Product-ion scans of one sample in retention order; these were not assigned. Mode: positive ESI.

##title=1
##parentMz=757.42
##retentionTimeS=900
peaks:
#1 414.1991/34
#2 413.1957/100
#3 369.1679/30
#4 347.1486/23
#5 323.1632/25
#6 303.1227/24
#7 295.1693/22
#8 275.1276/31
#9 255.1383/28
#10 241.1429/28
#11 239.1277/33
#12 197.1173/20
#13 179.1067/20
#14 177.1123/34
#15 175.0757/30
#16 173.0599/66
#17 169.1011/21
#18 167.0705/29
$$$$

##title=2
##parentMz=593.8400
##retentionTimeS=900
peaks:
#1 321.1479/11
#2 285.0093/18
#3 242.1467/27
#4 241.1433/100
#5 239.1273/9
#6 225.1105/9
#7 198.1203/17
#8 197.1172/71
#9 180.1102/11
#10 179.1066/60
#11 177.1125/14
#12 173.0599/22
#13 169.1223/14
#14 167.0703/17
#15 153.0910/9
#16 151.1117/39
#17 133.0860/54
#18 123.1171/15
$$$$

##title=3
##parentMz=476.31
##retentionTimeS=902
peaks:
#1 241.1432/13
#2 239.1274/13
#3 197.1170/23
#4 195.1015/9
#5 179.1067/9
#6 177.1121/9
#7 177.0909/5
#8 175.0756/6
#9 173.0595/7
#10 169.1010/4
#11 167.0701/6
#12 151.1117/6
#13 149.0961/3
#14 133.0860/47
#15 114.0633/8
#16 113.0600/100
#17 106.0522/5
#18 105.0339/21
$$$$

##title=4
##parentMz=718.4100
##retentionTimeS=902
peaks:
#1 367.2123/38
#2 287.1275/50
#3 241.1430/82
#4 239.1273/57
#5 227.2006/45
#6 225.1119/34
#7 225.0906/42
#8 217.0861/29
#9 197.1170/58
#10 197.0962/60
#11 179.1067/47
#12 177.1122/61
#13 175.0753/37
#14 173.0599/100
#15 169.1012/34
#16 167.0706/57
#17 153.0910/28
#18 151.1118/31
$$$$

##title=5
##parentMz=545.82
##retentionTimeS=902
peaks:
#1 281.1754/3
#2 242.1470/3
#3 241.1433/39
#4 239.1276/11
#5 219.1382/2
#6 197.1172/29
#7 195.1016/4
#8 179.1067/19
#9 177.1150/3
#10 173.0596/3
#11 169.1225/4
#12 167.0706/3
#13 151.1118/13
#14 149.0959/2
#15 133.0861/17
#16 123.1171/4
#17 114.0634/6
#18 113.0601/100
$$$$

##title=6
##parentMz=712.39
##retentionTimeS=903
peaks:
#1 413.1951/95
#2 395.1830/44
#3 323.1627/57
#4 305.1523/46
#5 295.1685/54
#6 293.1384/43
#7 275.1271/30
#8 255.1379/39
#9 241.1429/52
#10 239.1273/65
#11 197.1172/40
#12 179.1065/37
#13 177.1122/59
#14 175.0756/55
#15 173.0598/100
#16 169.1006/31
#17 167.0704/60
#18 153.0910/37
$$$$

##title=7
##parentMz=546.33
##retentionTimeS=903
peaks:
#1 281.1743/2
#2 242.1465/4
#3 241.1432/35
#4 239.1273/9
#5 219.1378/3
#6 198.1203/3
#7 197.1171/27
#8 195.1007/3
#9 179.1066/19
#10 177.1151/3
#11 173.0597/5
#12 169.1224/4
#13 167.0703/4
#14 151.1117/12
#15 133.0860/17
#16 123.1170/4
#17 114.0633/7
#18 113.0600/100
$$$$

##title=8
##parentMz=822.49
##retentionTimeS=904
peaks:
#1 436.2411/19
#2 435.2384/72
#3 368.2154/29
#4 367.2117/100
#5 345.2054/18
#6 323.1879/18
#7 285.1095/17
#8 277.1806/34
#9 259.1698/19
#10 241.1428/68
#11 239.1272/78
#12 225.1101/20
#13 197.1171/42
#14 179.1066/35
#15 177.1122/73
#16 177.0909/17
#17 175.0754/30
#18 173.0598/85
$$$$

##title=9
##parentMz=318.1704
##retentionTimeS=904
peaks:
#1 316.3207/8
#2 257.1534/5
#3 239.1430/3
#4 211.1481/20
#5 201.0910/4
#6 174.0630/13
#7 173.0598/100
#8 169.1013/4
#9 153.0910/5
#10 131.0857/3
#11 106.0867/3
#12 105.0338/5
#13 57.0708/2
$$$$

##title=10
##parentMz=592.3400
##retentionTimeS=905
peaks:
#1 355.0683/7
#2 321.1479/10
#3 285.0091/12
#4 242.1466/16
#5 241.1432/100
#6 239.1272/10
#7 198.1202/10
#8 197.1172/70
#9 179.1066/50
#10 177.1133/13
#11 175.0756/10
#12 173.0598/26
#13 169.1222/10
#14 167.0704/15
#15 153.0908/7
#16 151.1117/38
#17 133.0860/54
#18 123.1171/15
$$$$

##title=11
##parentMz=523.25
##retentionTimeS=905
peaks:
#1 523.2512/55
#2 281.1743/5
#3 242.1469/7
#4 241.1429/8
#5 219.1377/7
#6 209.1532/4
#7 198.1205/6
#8 197.1168/12
#9 197.0960/4
#10 179.1067/7
#11 177.1146/6
#12 177.0985/3
#13 173.0596/6
#14 167.0701/5
#15 151.1120/4
#16 133.0860/29
#17 114.0634/8
#18 113.0601/100
$$$$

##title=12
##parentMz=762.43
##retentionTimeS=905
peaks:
#1 367.2128/38
#2 287.1269/35
#3 241.1429/55
#4 239.1273/69
#5 227.2005/28
#6 225.1119/33
#7 225.0906/26
#8 217.0862/23
#9 215.1068/24
#10 197.1171/40
#11 197.0962/42
#12 179.1066/41
#13 177.1122/69
#14 175.0754/34
#15 173.0599/100
#16 171.1168/21
#17 169.1012/31
#18 167.0707/49
$$$$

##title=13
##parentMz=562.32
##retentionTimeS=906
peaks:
#1 241.1432/81
#2 239.1276/11
#3 197.1172/100
#4 195.1017/4
#5 179.1066/35
#6 177.1125/2
#7 175.0752/2
#8 173.0598/3
#9 169.1222/7
#10 167.0705/3
#11 151.1117/19
#12 133.0860/10
#13 123.1170/5
$$$$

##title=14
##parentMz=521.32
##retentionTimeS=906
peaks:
#1 299.0615/11
#2 242.1469/8
#3 241.1435/51
#4 240.1311/10
#5 239.1276/12
#6 198.1207/9
#7 197.1173/60
#8 196.1052/5
#9 195.1016/6
#10 179.1067/26
#11 177.1138/4
#12 173.0597/5
#13 169.1224/4
#14 151.1117/12
#15 133.0860/22
#16 123.1171/4
#17 114.0633/8
#18 113.0601/100
$$$$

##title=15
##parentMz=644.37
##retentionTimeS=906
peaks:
#1 367.2125/15
#2 327.1585/14
#3 285.1115/13
#4 255.1384/13
#5 241.1420/15
#6 239.1273/26
#7 211.1483/15
#8 197.1170/18
#9 179.1066/16
#10 177.1121/29
#11 175.0757/22
#12 173.0599/43
#13 169.1012/14
#14 167.0705/27
#15 153.0911/14
#16 151.1118/12
#17 149.0599/11
#18 133.0861/100
$$$$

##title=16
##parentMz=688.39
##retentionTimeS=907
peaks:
#1 686.5052/32
#2 367.2122/47
#3 327.1590/38
#4 255.1383/36
#5 241.1425/40
#6 239.1277/62
#7 219.1015/24
#8 211.1485/43
#9 197.1174/37
#10 179.1067/36
#11 177.1124/62
#12 175.0757/51
#13 173.0599/100
#14 169.1014/32
#15 167.0706/59
#16 153.0911/30
#17 151.1118/27
#18 149.0599/25
$$$$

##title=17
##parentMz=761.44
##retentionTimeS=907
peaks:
#1 367.2123/40
#2 287.1277/33
#3 285.1114/20
#4 241.1427/47
#5 239.1274/60
#6 227.2005/33
#7 225.1119/23
#8 217.0860/21
#9 215.1070/25
#10 197.1171/33
#11 197.0962/36
#12 195.0805/20
#13 179.1067/33
#14 177.1122/66
#15 175.0754/37
#16 173.0599/100
#17 169.1012/28
#18 167.0706/45
$$$$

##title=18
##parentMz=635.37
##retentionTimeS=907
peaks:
#1 242.1465/10
#2 241.1433/57
#3 239.1274/28
#4 225.1118/13
#5 197.1173/37
#6 197.0968/9
#7 179.1067/31
#8 177.1123/26
#9 177.0908/10
#10 175.0757/19
#11 173.0598/53
#12 169.1013/9
#13 167.0706/27
#14 153.0910/13
#15 151.1118/23
#16 149.0963/9
#17 149.0598/12
#18 133.0861/100
$$$$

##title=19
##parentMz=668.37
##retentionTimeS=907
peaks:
#1 413.1951/69
#2 359.0287/45
#3 323.1627/51
#4 305.1506/33
#5 295.1685/34
#6 293.1384/54
#7 241.1431/60
#8 239.1276/70
#9 219.1014/32
#10 197.1173/52
#11 179.1068/52
#12 177.1124/76
#13 175.0756/86
#14 173.0599/100
#15 169.1014/36
#16 167.0704/73
#17 153.0911/42
#18 151.1117/37
$$$$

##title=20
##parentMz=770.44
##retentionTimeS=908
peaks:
#1 367.2137/26
#2 322.1517/18
#3 321.1488/80
#4 303.1372/42
#5 283.1755/16
#6 259.1120/37
#7 241.1427/34
#8 239.1277/39
#9 231.1184/18
#10 225.1119/21
#11 197.1174/30
#12 195.0807/16
#13 179.1068/30
#14 177.1124/54
#15 175.0756/28
#16 173.0600/100
#17 169.1014/18
#18 167.0707/46
$$$$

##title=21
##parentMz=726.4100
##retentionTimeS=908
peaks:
#1 321.1487/7
#2 303.1371/4
#3 259.1116/4
#4 241.1426/4
#5 239.1276/4
#6 197.1173/4
#7 179.1066/4
#8 177.1122/6
#9 175.0754/5
#10 173.0598/13
#11 167.0705/6
#12 153.0910/4
#13 151.1116/3
#14 149.0598/3
#15 133.0860/35
#16 114.0633/7
#17 113.0601/100
#18 105.0340/21
$$$$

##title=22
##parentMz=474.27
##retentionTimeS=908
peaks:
#1 241.1432/14
#2 240.1311/4
#3 239.1275/24
#4 197.1171/24
#5 195.1015/16
#6 179.1066/9
#7 177.1120/7
#8 177.0908/6
#9 175.0754/8
#10 173.0597/9
#11 167.0703/6
#12 151.1116/6
#13 149.0961/4
#14 133.0860/38
#15 121.1013/4
#16 114.0633/6
#17 113.0600/100
#18 105.0339/20
$$$$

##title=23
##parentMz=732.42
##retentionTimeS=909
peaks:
#1 367.2119/6
#2 255.1385/3
#3 241.1423/4
#4 239.1281/7
#5 211.1483/5
#6 197.1175/4
#7 179.1066/4
#8 177.1123/7
#9 175.0757/5
#10 173.0598/12
#11 169.1013/3
#12 167.0706/6
#13 153.0911/4
#14 149.0599/3
#15 133.0861/39
#16 114.0633/6
#17 113.0601/100
#18 105.0340/19
$$$$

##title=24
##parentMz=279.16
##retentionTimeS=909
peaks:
#1 226.8936/2
#2 197.0108/3
#3 180.0024/6
#4 179.0001/100
#5 177.0049/5
#6 161.9920/3
#7 160.9895/51
#8 158.9942/3
#9 150.0266/6
#10 149.0233/67
#11 136.9532/16
#12 118.9428/16
#13 116.9637/2
#14 113.0600/4
#15 109.0319/2
#16 90.9482/3
$$$$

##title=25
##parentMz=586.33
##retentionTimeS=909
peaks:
#1 287.1272/19
#2 285.1110/13
#3 243.1014/15
#4 241.1435/14
#5 239.1272/17
#6 227.2004/26
#7 215.1067/15
#8 197.1171/17
#9 197.0963/18
#10 179.1064/17
#11 177.1127/27
#12 175.0755/13
#13 173.0597/40
#14 169.1012/12
#15 167.0704/24
#16 153.0912/12
#17 151.1117/11
#18 133.0860/100
$$$$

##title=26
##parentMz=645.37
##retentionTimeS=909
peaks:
#1 241.1427/3
#2 239.1274/5
#3 197.1172/4
#4 179.1065/4
#5 177.1123/5
#6 175.0756/7
#7 173.0598/8
#8 171.1381/3
#9 169.1012/3
#10 167.0706/6
#11 153.0910/3
#12 151.1116/4
#13 149.0599/3
#14 133.0861/32
#15 114.0634/6
#16 113.0601/100
#17 106.0523/3
#18 105.0340/21
$$$$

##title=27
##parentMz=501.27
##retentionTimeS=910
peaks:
#1 241.1433/22
#2 239.1275/9
#3 219.1381/2
#4 197.1172/21
#5 195.1017/4
#6 179.1066/14
#7 177.1144/2
#8 177.0888/2
#9 173.0598/3
#10 169.1224/3
#11 151.1118/10
#12 149.0959/2
#13 133.0860/15
#14 123.1171/4
#15 121.1014/2
#16 114.0633/4
#17 113.0601/100
#18 105.0339/8
$$$$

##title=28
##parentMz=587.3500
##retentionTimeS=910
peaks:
#1 287.1275/16
#2 285.1118/11
#3 243.1014/12
#4 241.1434/14
#5 239.1275/30
#6 215.1069/15
#7 197.1171/17
#8 197.0961/16
#9 179.1067/16
#10 177.1123/22
#11 175.0755/18
#12 173.0598/28
#13 169.1013/12
#14 167.0706/24
#15 153.0909/11
#16 151.1118/12
#17 149.0598/10
#18 133.0861/100
$$$$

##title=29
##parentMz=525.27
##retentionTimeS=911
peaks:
#1 525.2673/66
#2 523.2519/8
#3 285.1112/3
#4 241.1430/3
#5 227.2004/11
#6 219.1380/3
#7 197.1168/3
#8 197.0960/5
#9 179.1065/4
#10 177.1143/6
#11 175.0757/5
#12 173.0597/14
#13 169.1010/4
#14 167.0705/9
#15 153.0909/3
#16 133.0860/29
#17 114.0635/6
#18 113.0601/100
$$$$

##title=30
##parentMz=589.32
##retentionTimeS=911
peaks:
#1 285.1106/10
#2 241.1432/43
#3 239.1273/27
#4 197.1171/32
#5 197.0965/9
#6 195.0804/9
#7 179.1068/28
#8 177.1128/25
#9 175.0755/14
#10 173.0598/27
#11 169.1013/11
#12 167.0703/18
#13 153.0909/8
#14 151.1117/17
#15 149.0961/8
#16 149.0598/9
#17 133.0860/100
#18 123.1170/8
$$$$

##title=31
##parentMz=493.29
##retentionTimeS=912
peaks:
#1 241.1438/3
#2 239.1274/4
#3 219.1383/3
#4 197.1172/4
#5 197.0964/3
#6 179.1065/4
#7 177.1124/5
#8 175.0757/4
#9 173.0596/8
#10 169.1013/3
#11 167.0705/7
#12 151.1117/3
#13 133.0860/26
#14 121.0651/3
#15 114.0633/7
#16 113.0601/100
#17 106.0523/4
#18 105.0340/19
$$$$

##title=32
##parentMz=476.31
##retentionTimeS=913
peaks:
#1 241.1436/14
#2 240.1313/6
#3 239.1277/30
#4 197.1172/23
#5 195.1017/20
#6 179.1067/10
#7 177.1124/6
#8 177.0910/8
#9 175.0754/5
#10 173.0597/7
#11 167.0703/5
#12 151.1118/7
#13 149.0963/5
#14 133.0861/31
#15 121.1015/5
#16 114.0633/8
#17 113.0601/100
#18 105.0339/16
$$$$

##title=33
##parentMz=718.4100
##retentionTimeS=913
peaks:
#1 367.2124/31
#2 287.1276/27
#3 241.1431/58
#4 239.1277/60
#5 227.2007/37
#6 225.1120/22
#7 217.0861/22
#8 215.1069/22
#9 197.1174/41
#10 197.0965/28
#11 179.1068/39
#12 177.1124/57
#13 175.0756/32
#14 173.0600/100
#15 169.1014/27
#16 167.0707/44
#17 153.0911/26
#18 151.1118/28
$$$$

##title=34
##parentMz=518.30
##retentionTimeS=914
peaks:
#1 344.9763/3
#2 300.0621/3
#3 299.0615/13
#4 241.1433/73
#5 239.1279/10
#6 197.1173/100
#7 195.1017/5
#8 179.1067/34
#9 177.1127/3
#10 175.0755/4
#11 173.0597/5
#12 169.1222/6
#13 167.0702/4
#14 167.0554/3
#15 151.1118/17
#16 133.0861/15
#17 123.1171/5
#18 113.0601/81
$$$$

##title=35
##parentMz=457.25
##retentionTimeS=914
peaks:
#1 241.1435/5
#2 240.1311/4
#3 239.1276/23
#4 201.0929/2
#5 197.1173/7
#6 195.1015/12
#7 186.1019/2
#8 185.0981/24
#9 179.1067/6
#10 177.0909/9
#11 173.0598/3
#12 151.1118/4
#13 149.0962/5
#14 133.0860/15
#15 121.1014/4
#16 114.0633/6
#17 113.0601/100
#18 105.0339/9
$$$$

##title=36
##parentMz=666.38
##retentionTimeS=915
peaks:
#1 413.1955/55
#2 359.0283/64
#3 285.1114/35
#4 255.1382/27
#5 241.1428/46
#6 239.1273/65
#7 197.1170/52
#8 195.0804/27
#9 179.1068/44
#10 177.1126/77
#11 175.0754/57
#12 173.0598/100
#13 169.1013/32
#14 167.0702/68
#15 165.0728/28
#16 153.0910/33
#17 151.1118/32
#18 149.0599/28
$$$$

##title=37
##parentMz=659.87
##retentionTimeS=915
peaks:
#1 241.1428/3
#2 239.1275/5
#3 228.2038/3
#4 227.2004/16
#5 197.1173/5
#6 179.1067/5
#7 177.1123/6
#8 175.0755/7
#9 173.0597/8
#10 169.1012/3
#11 167.0704/7
#12 153.0909/3
#13 151.1116/3
#14 133.0860/33
#15 114.0633/7
#16 113.0600/100
#17 106.0522/3
#18 105.0339/19
$$$$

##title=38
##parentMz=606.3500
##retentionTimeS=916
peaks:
#1 285.1124/14
#2 241.1435/70
#3 239.1276/54
#4 225.1098/9
#5 219.1014/14
#6 197.1172/74
#7 195.1017/19
#8 179.1068/39
#9 177.1123/23
#10 177.0910/13
#11 175.0757/33
#12 173.0599/36
#13 169.1014/10
#14 167.0705/31
#15 153.0911/10
#16 151.1118/22
#17 149.0962/10
#18 133.0861/100
$$$$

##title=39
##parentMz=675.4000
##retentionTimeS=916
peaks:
#1 241.1429/4
#2 239.1273/6
#3 197.1174/5
#4 195.0807/2
#5 179.1066/5
#6 177.1123/5
#7 175.0755/4
#8 173.0599/8
#9 169.1013/3
#10 167.0706/5
#11 153.0910/3
#12 151.1117/4
#13 133.0861/30
#14 123.1170/2
#15 121.1015/3
#16 114.0634/6
#17 113.0601/100
#18 105.0340/17
$$$$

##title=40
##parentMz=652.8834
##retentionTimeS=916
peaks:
#1 241.1432/12
#2 239.1273/6
#3 197.1171/13
#4 179.1067/8
#5 177.1126/4
#6 175.0754/4
#7 173.0597/9
#8 167.0705/4
#9 153.0910/3
#10 151.1116/6
#11 149.0598/3
#12 133.0860/26
#13 123.1171/3
#14 121.1014/2
#15 114.0633/6
#16 113.0601/100
#17 106.0523/3
#18 105.0339/19
$$$$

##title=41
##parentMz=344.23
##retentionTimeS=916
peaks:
#1 252.9968/3
#2 251.0000/5
#3 177.1121/2
#4 176.9890/8
#5 174.9921/36
#6 133.0860/13
#7 113.0600/3
#8 98.9846/100
#9 89.0603/19
$$$$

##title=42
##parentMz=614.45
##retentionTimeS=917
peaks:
#1 379.1748/12
#2 241.1421/10
#3 239.1275/16
#4 228.2038/17
#5 227.2005/100
#6 219.1008/11
#7 197.1172/13
#8 197.0963/9
#9 179.1067/12
#10 177.1127/22
#11 175.0756/36
#12 173.0597/29
#13 169.1013/10
#14 167.0704/31
#15 153.0911/11
#16 151.1115/9
#17 149.0598/9
#18 133.0860/88
$$$$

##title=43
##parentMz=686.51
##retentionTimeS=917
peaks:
#1 686.5043/54
#2 668.4941/34
#3 367.2124/28
#4 359.0282/40
#5 327.1588/43
#6 285.1114/37
#7 255.1387/32
#8 241.1420/35
#9 239.1273/59
#10 227.2006/36
#11 211.1483/41
#12 197.1171/33
#13 179.1065/36
#14 177.1122/59
#15 175.0756/37
#16 173.0598/100
#17 167.0702/47
#18 149.0597/28
$$$$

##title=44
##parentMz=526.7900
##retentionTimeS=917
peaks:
#1 525.2669/68
#2 285.1114/4
#3 243.1009/4
#4 239.1271/5
#5 227.2003/7
#6 225.1118/4
#7 197.1167/6
#8 197.0958/4
#9 179.1065/6
#10 177.1127/8
#11 175.0754/12
#12 173.0596/12
#13 169.1010/5
#14 167.0704/15
#15 151.1116/5
#16 133.0860/33
#17 114.0634/8
#18 113.0601/100
$$$$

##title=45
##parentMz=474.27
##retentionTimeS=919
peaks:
#1 241.1433/23
#2 240.1309/5
#3 239.1276/38
#4 197.1172/36
#5 196.1048/3
#6 195.1015/26
#7 179.1066/12
#8 177.1122/3
#9 177.0909/9
#10 175.0754/4
#11 173.0597/5
#12 151.1116/7
#13 149.0961/5
#14 133.0860/20
#15 121.1013/3
#16 114.0634/5
#17 113.0600/100
#18 105.0339/13
$$$$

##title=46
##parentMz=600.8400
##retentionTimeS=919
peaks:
#1 327.1574/12
#2 285.1118/17
#3 241.1427/14
#4 239.1269/23
#5 197.1166/18
#6 195.0799/13
#7 179.1066/19
#8 177.1119/26
#9 175.0755/35
#10 173.0596/34
#11 171.1379/14
#12 169.1010/13
#13 167.0705/28
#14 165.0724/12
#15 153.0909/12
#16 151.1116/13
#17 151.0755/12
#18 133.0860/100
$$$$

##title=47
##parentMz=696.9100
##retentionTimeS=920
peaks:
#1 241.1433/9
#2 239.1273/6
#3 197.1170/9
#4 195.0809/3
#5 179.1066/6
#6 177.1124/5
#7 175.0756/4
#8 173.0598/10
#9 167.0706/5
#10 153.0910/3
#11 151.1117/5
#12 151.0756/3
#13 149.0599/3
#14 133.0861/29
#15 123.1171/3
#16 114.0633/7
#17 113.0601/100
#18 105.0340/18
$$$$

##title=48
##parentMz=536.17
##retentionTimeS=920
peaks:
#1 344.9760/8
#2 301.0594/4
#3 300.0623/9
#4 299.0616/35
#5 285.1117/4
#6 239.1270/5
#7 197.1167/6
#8 191.1068/8
#9 179.1067/6
#10 177.1131/7
#11 175.0755/12
#12 173.0598/8
#13 167.0701/12
#14 167.0552/8
#15 149.0448/5
#16 133.0861/33
#17 114.0634/7
#18 113.0601/100
$$$$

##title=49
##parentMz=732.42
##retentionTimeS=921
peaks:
#1 367.2118/5
#2 327.1591/5
#3 255.1384/4
#4 241.1425/4
#5 239.1278/7
#6 211.1481/6
#7 197.1173/4
#8 179.1066/4
#9 177.1122/6
#10 175.0756/4
#11 173.0598/12
#12 169.1012/3
#13 167.0706/6
#14 153.0911/3
#15 133.0861/33
#16 114.0633/7
#17 113.0601/100
#18 105.0340/21
$$$$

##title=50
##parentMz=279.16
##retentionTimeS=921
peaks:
#1 226.8935/2
#2 219.0477/2
#3 197.0106/3
#4 180.0026/6
#5 179.0001/100
#6 177.0050/5
#7 161.9918/3
#8 160.9895/49
#9 158.9943/2
#10 150.0267/6
#11 149.0233/65
#12 136.9532/16
#13 118.9428/16
#14 113.0600/4
#15 90.9482/3
$$$$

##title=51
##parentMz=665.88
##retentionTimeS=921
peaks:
#1 285.1116/4
#2 241.1422/3
#3 239.1282/4
#4 197.1176/3
#5 195.0809/3
#6 191.1066/4
#7 179.1065/4
#8 177.1125/5
#9 175.0758/3
#10 173.0598/9
#11 167.0704/5
#12 165.0730/3
#13 151.0755/4
#14 149.0598/3
#15 133.0860/28
#16 114.0633/6
#17 113.0601/100
#18 105.0339/22
$$$$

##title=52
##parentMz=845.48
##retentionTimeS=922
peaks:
#1 414.1985/30
#2 413.1953/100
#3 341.1751/53
#4 323.1631/40
#5 301.1435/23
#6 295.1692/33
#7 285.1116/32
#8 255.1381/51
#9 241.1427/49
#10 239.1270/96
#11 219.1012/28
#12 217.0856/25
#13 211.1483/36
#14 197.1172/32
#15 195.0805/26
#16 179.1068/31
#17 177.1122/59
#18 175.0757/49
$$$$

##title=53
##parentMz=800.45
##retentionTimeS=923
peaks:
#1 414.1994/22
#2 413.1956/88
#3 341.1750/58
#4 323.1630/26
#5 301.1436/18
#6 295.1692/25
#7 255.1381/40
#8 241.1427/31
#9 239.1273/91
#10 213.0913/17
#11 211.1483/23
#12 197.1169/22
#13 179.1066/19
#14 177.1121/36
#15 175.0753/31
#16 173.0599/100
#17 169.1010/26
#18 167.0702/27
$$$$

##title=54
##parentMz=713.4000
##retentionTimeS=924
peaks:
#1 414.1990/34
#2 413.1956/100
#3 370.1722/12
#4 369.1689/40
#5 341.1748/14
#6 323.1633/19
#7 295.1692/14
#8 255.1380/13
#9 241.1427/12
#10 239.1274/20
#11 211.1481/12
#12 179.1064/10
#13 177.1123/17
#14 175.0756/15
#15 173.0598/39
#16 169.1009/10
#17 167.0705/14
#18 149.0598/10
$$$$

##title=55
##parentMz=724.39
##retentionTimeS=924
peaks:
#1 337.1427/14
#2 285.1113/11
#3 248.1151/21
#4 247.1118/100
#5 241.1427/23
#6 239.1275/23
#7 225.1110/19
#8 217.0861/14
#9 197.1173/18
#10 179.1068/21
#11 177.1123/35
#12 175.0757/19
#13 174.0632/12
#14 173.0599/98
#15 169.1013/13
#16 167.0706/32
#17 153.0911/17
#18 151.1119/13
$$$$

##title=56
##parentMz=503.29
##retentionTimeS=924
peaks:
#1 241.1433/10
#2 239.1280/3
#3 197.1175/12
#4 197.0969/3
#5 179.1066/9
#6 177.1133/4
#7 175.0755/7
#8 173.0595/9
#9 169.1013/3
#10 167.0705/7
#11 151.1116/7
#12 149.0598/3
#13 133.0860/25
#14 123.1170/3
#15 114.0634/7
#16 113.0601/100
#17 106.0522/3
#18 105.0339/23
$$$$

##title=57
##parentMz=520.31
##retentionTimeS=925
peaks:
#1 344.9760/5
#2 300.0622/7
#3 299.0617/22
#4 285.1116/6
#5 241.1433/29
#6 239.1276/9
#7 198.1205/5
#8 197.1172/45
#9 179.1067/18
#10 177.1124/8
#11 175.0756/10
#12 173.0596/8
#13 167.0701/11
#14 167.0552/6
#15 151.1118/11
#16 133.0861/34
#17 114.0634/6
#18 113.0601/100
$$$$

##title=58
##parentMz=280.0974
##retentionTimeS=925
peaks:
#1 226.8933/3
#2 197.0108/3
#3 180.0025/5
#4 179.0001/83
#5 177.0050/3
#6 160.9895/37
#7 150.0267/10
#8 149.0233/100
#9 136.9532/40
#10 118.9429/36
#11 113.0601/4
#12 95.0860/3
#13 90.9483/7
#14 83.0862/3
#15 81.0704/3
#16 72.9378/3
#17 69.0707/3
#18 57.0707/16
$$$$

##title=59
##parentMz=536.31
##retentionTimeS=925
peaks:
#1 359.0280/5
#2 344.9761/7
#3 301.0593/5
#4 300.0623/9
#5 299.0615/37
#6 285.1121/5
#7 197.1166/5
#8 191.1067/11
#9 179.1065/5
#10 177.1117/7
#11 175.0755/17
#12 173.0597/9
#13 167.0700/15
#14 167.0551/9
#15 149.0448/5
#16 133.0860/33
#17 114.0634/8
#18 113.0601/100
$$$$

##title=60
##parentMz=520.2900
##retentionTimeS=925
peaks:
#1 344.9764/6
#2 300.0621/7
#3 299.0615/24
#4 285.1118/7
#5 241.1431/27
#6 239.1274/9
#7 198.1205/5
#8 197.1171/41
#9 179.1066/16
#10 177.1120/8
#11 175.0753/11
#12 173.0595/9
#13 167.0701/9
#14 167.0553/6
#15 151.1117/10
#16 133.0860/34
#17 114.0633/7
#18 113.0601/100
$$$$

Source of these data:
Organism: Theonella swinhoei
MS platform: Q Exactive
Preparation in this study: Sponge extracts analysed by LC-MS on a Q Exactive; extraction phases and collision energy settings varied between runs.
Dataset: Theonella swinhoei (white chemotype)
MassIVE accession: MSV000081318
